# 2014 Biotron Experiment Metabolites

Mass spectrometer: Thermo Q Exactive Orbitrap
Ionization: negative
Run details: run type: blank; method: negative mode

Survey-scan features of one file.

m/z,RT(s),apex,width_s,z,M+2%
196.0475,4,3.0e5,1,-,-
197.0576,4,3.0e5,1,-,-
182.0469,4,2.9e5,1,-,-
173.0464,4,2.9e5,1,-,-
140.0109,4,2.8e5,2,-,-
162.0307,4,2.8e5,1,-,-
172.0628,4,2.6e5,1,-,-
148.0517,4,2.5e5,1,-,-
148.0627,4,2.3e5,1,-,-
95.0247,4,2.1e5,2,-,-
116.9284,4,7.5e6,1,-,-
738.5060,4,7.8e5,1,-,-
830.5909,4,6.9e5,1,-,-
109.0405,4,3.3e5,1,-,-
114.9346,4,3.3e5,2,-,-
182.9882,5,3.3e5,1,-,-
146.9386,5,4.9e6,2,-,-
308.8632,5,5.9e5,1,-,-
102.9486,5,3.6e5,2,-,-
190.9282,5,5.6e6,2,1,7
187.9287,5,4.5e6,1,-,-
143.9389,5,3.1e6,1,1,19
184.9290,5,1.2e6,1,1,-
186.9321,5,1.1e6,1,-,-
189.9314,5,1.0e6,1,-,-
140.9393,5,8.8e5,1,-,-
258.9159,5,7.1e5,5,-,-
142.9421,5,5.7e5,1,-,-
336.8581,5,4.5e5,1,-,-
255.9163,5,4.1e5,2,1,-
320.8859,5,3.8e5,3,-,-
335.8617,5,3.8e5,1,-,-
183.9323,5,2.7e5,2,-,-
257.9191,5,2.7e5,2,-,-
180.8994,6,4.3e5,11,-,-
326.9026,6,3.7e5,11,-,-
117.0457,6,3.1e5,6,-,-
121.0043,6,2.8e5,7,-,-
100.0036,7,7.0e5,12,1,-
91.0032,7,3.6e6,4,-,-
85.0038,8,3.5e5,13,-,-
112.9990,9,1.1e6,54,-,-
88.9875,11,5.4e6,5,-,-
164.9272,13,2.4e5,33,-,-
91.0031,16,4.9e6,8,-,-
88.9875,16,6.0e6,5,-,-
88.9875,23,6.9e6,7,-,-
91.0031,24,5.5e6,8,-,-
91.0031,26,5.1e6,2,-,-
91.0031,31,5.5e6,11,-,-
110.9697,32,4.0e5,44,1,-
188.9124,32,2.1e5,37,-,-
198.9360,34,1.1e6,37,1,-
96.9692,37,6.9e5,32,-,-
172.9370,38,4.9e5,37,-,-
170.9414,38,2.1e5,37,-,-
116.9827,40,5.2e5,34,-,-
88.9875,40,7.8e6,14,-,-
91.0031,40,5.5e6,3,-,-
158.9785,40,1.7e6,4,1,15
226.9660,41,4.8e5,4,-,-
159.9789,41,2.1e5,4,1,-
246.9448,43,2.1e5,34,1,-
91.0031,45,5.6e6,6,-,-
220.9390,45,3.1e5,5,1,-
91.0031,47,5.6e6,2,-,-
204.9936,49,2.2e5,3,-,-
105.0169,49,2.0e5,2,-,-
200.9652,49,1.1e6,44,-,-
156.9752,49,8.2e5,43,-,-
91.0031,50,5.4e6,1,-,-
91.0031,51,5.6e6,2,-,-
207.9311,53,3.0e5,7,-,-
198.9360,53,1.6e6,380,1,7
235.9260,53,6.0e5,4,1,2
87.0082,53,3.6e5,109,-,-
132.8677,54,2.2e5,30,-,-
91.0031,55,6.6e6,22,1,-
164.9272,56,3.2e5,83,1,34
164.9569,57,7.7e5,720,-,-
142.9960,58,2.1e5,14,-,-
96.9692,58,8.1e5,89,-,-
172.9370,59,6.2e5,402,-,-
105.0190,61,2.7e5,12,1,-
75.0081,62,6.7e5,18,1,-
170.9414,62,2.7e5,365,-,-
118.9984,72,2.4e5,14,-,-
88.9875,73,5.0e6,6,-,-
91.0031,76,6.0e6,3,1,-
91.0031,80,5.9e6,4,-,-
88.9875,81,6.7e6,10,-,-
91.0031,91,6.3e6,8,-,-
91.0031,93,6.3e6,7,-,-
88.9875,98,8.0e6,18,-,-
88.9875,103,8.4e6,10,-,-
91.0031,109,6.4e6,8,-,-
112.9990,112,5.2e5,32,-,-
88.9875,112,7.2e6,1,-,-
88.9875,114,7.0e6,2,-,-
88.9875,116,7.0e6,2,-,-
